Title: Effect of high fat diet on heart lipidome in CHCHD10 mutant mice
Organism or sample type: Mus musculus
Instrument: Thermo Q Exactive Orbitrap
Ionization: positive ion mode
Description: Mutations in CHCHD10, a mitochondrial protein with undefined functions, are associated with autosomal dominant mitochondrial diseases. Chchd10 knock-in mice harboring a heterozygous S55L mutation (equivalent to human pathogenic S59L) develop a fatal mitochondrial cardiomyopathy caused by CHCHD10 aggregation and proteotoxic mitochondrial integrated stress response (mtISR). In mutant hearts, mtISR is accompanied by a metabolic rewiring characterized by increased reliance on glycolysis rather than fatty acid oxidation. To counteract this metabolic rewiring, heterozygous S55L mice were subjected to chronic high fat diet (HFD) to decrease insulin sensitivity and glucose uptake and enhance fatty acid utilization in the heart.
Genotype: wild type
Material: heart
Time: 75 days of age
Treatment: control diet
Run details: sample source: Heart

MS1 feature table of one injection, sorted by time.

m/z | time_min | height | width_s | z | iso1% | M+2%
944.861 | 24.50 | 5.1e6 | 18 | 1 | 74 | -
897.730 | 24.50 | 2.2e6 | 13 | - | - | -
913.761 | 24.50 | 1.4e6 | 12 | - | - | -
1040.896 | 24.50 | 7.8e5 | 8 | - | - | -
885.791 | 24.52 | 1.8e6 | 7 | - | - | -
966.733 | 24.52 | 7.7e5 | 10 | - | - | -
934.877 | 24.54 | 4.7e6 | 10 | 1 | 67 | 26
920.861 | 24.54 | 3.5e6 | 11 | 1 | 75 | -
966.846 | 24.54 | 3.0e6 | 22 | 1 | 75 | -
919.850 | 24.54 | 2.6e6 | 16 | - | - | -
998.907 | 24.54 | 2.6e6 | 13 | 1 | 86 | -
551.503 | 24.54 | 2.6e6 | 11 | 1 | 46 | -
563.540 | 24.54 | 1.5e6 | 11 | - | - | -
629.549 | 24.54 | 9.1e5 | 10 | - | - | -
992.750 | 24.54 | 7.4e5 | 10 | - | - | -
933.786 | 24.56 | 6.0e6 | 16 | - | - | -
883.797 | 24.56 | 5.4e6 | 7 | - | - | -
923.745 | 24.56 | 4.4e6 | 13 | 1 | 64 | 23
1012.925 | 24.56 | 4.1e6 | 13 | 1 | 59 | -
1030.876 | 24.56 | 2.7e6 | 20 | - | - | -
663.454 | 24.56 | 1.7e6 | 187 | - | - | -
898.734 | 24.56 | 1.2e6 | 12 | - | - | -
482.405 | 24.56 | 5.6e5 | 13 | - | - | -
882.791 | 24.58 | 5.8e6 | 10 | - | - | -
855.739 | 24.58 | 3.2e6 | 13 | 1 | 58 | 20
933.865 | 24.58 | 1.7e6 | 11 | - | - | -
949.759 | 24.58 | 1.3e6 | 14 | 1 | 81 | -
893.832 | 24.58 | 1.0e6 | 16 | - | - | -
894.845 | 24.58 | 9.9e5 | 13 | 1 | 68 | -
829.727 | 24.58 | 8.0e5 | 12 | - | - | -
871.715 | 24.58 | 7.0e5 | 12 | 1 | 85 | -
939.775 | 24.58 | 5.7e5 | 14 | - | - | -
960.837 | 24.60 | 1.2e6 | 23 | 1 | 80 | -
606.553 | 24.60 | 5.8e5 | 13 | - | - | -
836.613 | 24.60 | 5.2e5 | 33 | - | - | -
765.578 | 24.62 | 7.5e5 | 183 | - | - | -
984.803 | 24.62 | 5.3e5 | 6 | - | - | -
934.787 | 24.64 | 1.9e6 | 8 | - | - | -
985.818 | 24.64 | 1.7e6 | 13 | 1 | 55 | -
1038.940 | 24.64 | 1.5e6 | 13 | 1 | 87 | -
834.753 | 24.64 | 5.4e5 | 19 | - | - | -
1010.854 | 24.64 | 5.3e5 | 7 | - | - | -
1023.912 | 24.64 | 5.2e5 | 12 | - | - | -
719.572 | 24.64 | 5.0e5 | 7 | - | - | -
1057.895 | 24.64 | 4.8e5 | 11 | - | - | -
1050.940 | 24.64 | 4.7e5 | 10 | - | - | -
794.723 | 24.64 | 3.8e5 | 16 | - | - | -
830.728 | 24.64 | 3.8e5 | 12 | - | - | -
807.570 | 24.64 | 3.5e5 | 10 | - | - | -
617.550 | 24.64 | 3.4e5 | 5 | - | - | -
889.761 | 24.66 | 4.9e5 | 16 | - | - | -
993.750 | 24.66 | 4.7e5 | 23 | - | - | -
894.795 | 24.66 | 4.4e5 | 8 | - | - | -
748.527 | 24.66 | 4.1e5 | 6 | - | - | -
736.061 | 24.66 | 3.7e5 | 12 | - | - | -
769.555 | 24.66 | 3.5e5 | 8 | - | - | -
884.804 | 24.68 | 4.7e6 | 16 | 1 | 63 | -
959.802 | 24.68 | 3.2e6 | 13 | 1 | 59 | -
1024.925 | 24.68 | 8.6e5 | 13 | 1 | 67 | -
987.857 | 24.68 | 6.1e5 | 13 | - | - | -
833.778 | 24.68 | 5.3e5 | 10 | - | - | -
664.602 | 24.68 | 4.0e5 | 6 | - | - | -
864.801 | 24.70 | 5.6e6 | 13 | 1 | 59 | 25
838.784 | 24.70 | 4.2e6 | 16 | 1 | 59 | 23
858.789 | 24.70 | 2.4e6 | 12 | 1 | 64 | -
895.769 | 24.70 | 9.1e5 | 10 | - | - | -
1064.956 | 24.70 | 7.9e5 | 12 | - | - | -
975.775 | 24.70 | 7.3e5 | 10 | 1 | 52 | -
922.823 | 24.70 | 5.3e5 | 8 | 1 | 45 | -
1012.869 | 24.70 | 5.1e5 | 11 | 1 | 97 | -
997.895 | 24.70 | 4.9e5 | 12 | - | - | -
1019.881 | 24.70 | 4.4e5 | 14 | - | - | -
1001.789 | 24.70 | 3.8e5 | 7 | - | - | -
1051.942 | 24.70 | 3.6e5 | 8 | - | - | -
870.757 | 24.70 | 3.6e5 | 14 | - | - | -
992.860 | 24.72 | 1.3e6 | 22 | 1 | 80 | -
921.786 | 24.72 | 1.1e6 | 11 | - | - | -
947.796 | 24.72 | 4.7e5 | 18 | - | - | -
728.634 | 24.72 | 4.1e5 | 6 | - | - | -
1033.896 | 24.74 | 1.4e6 | 22 | - | - | -
1011.834 | 24.74 | 4.8e5 | 18 | - | - | -
879.741 | 24.74 | 3.6e5 | 12 | - | - | -
869.755 | 24.74 | 3.3e5 | 8 | - | - | -
1062.883 | 24.76 | 6.8e5 | 8 | 1 | 98 | -
986.857 | 24.76 | 6.2e5 | 19 | - | - | -
1018.875 | 24.76 | 5.9e5 | 12 | - | - | -
1088.900 | 24.76 | 5.2e5 | 13 | 1 | 90 | -
906.758 | 24.76 | 3.4e5 | 10 | - | - | -
886.821 | 24.78 | 4.5e6 | 23 | 1 | 67 | -
896.807 | 24.78 | 3.9e5 | 17 | - | - | -
695.573 | 24.80 | 2.8e6 | 8 | 1 | 50 | 14
808.774 | 24.80 | 1.1e6 | 11 | 1 | 62 | -
865.761 | 24.80 | 9.5e5 | 10 | 1 | 54 | -
391.284 | 24.80 | 9.2e5 | 173 | - | - | -
561.524 | 24.80 | 8.7e5 | 7 | 1 | 39 | -
711.546 | 24.80 | 6.6e5 | 8 | 1 | 65 | -
587.539 | 24.80 | 6.5e5 | 11 | 1 | 46 | -
564.542 | 24.80 | 4.8e5 | 11 | - | - | -
977.786 | 24.80 | 3.8e5 | 13 | - | - | -
1027.943 | 24.80 | 3.7e5 | 19 | - | - | -
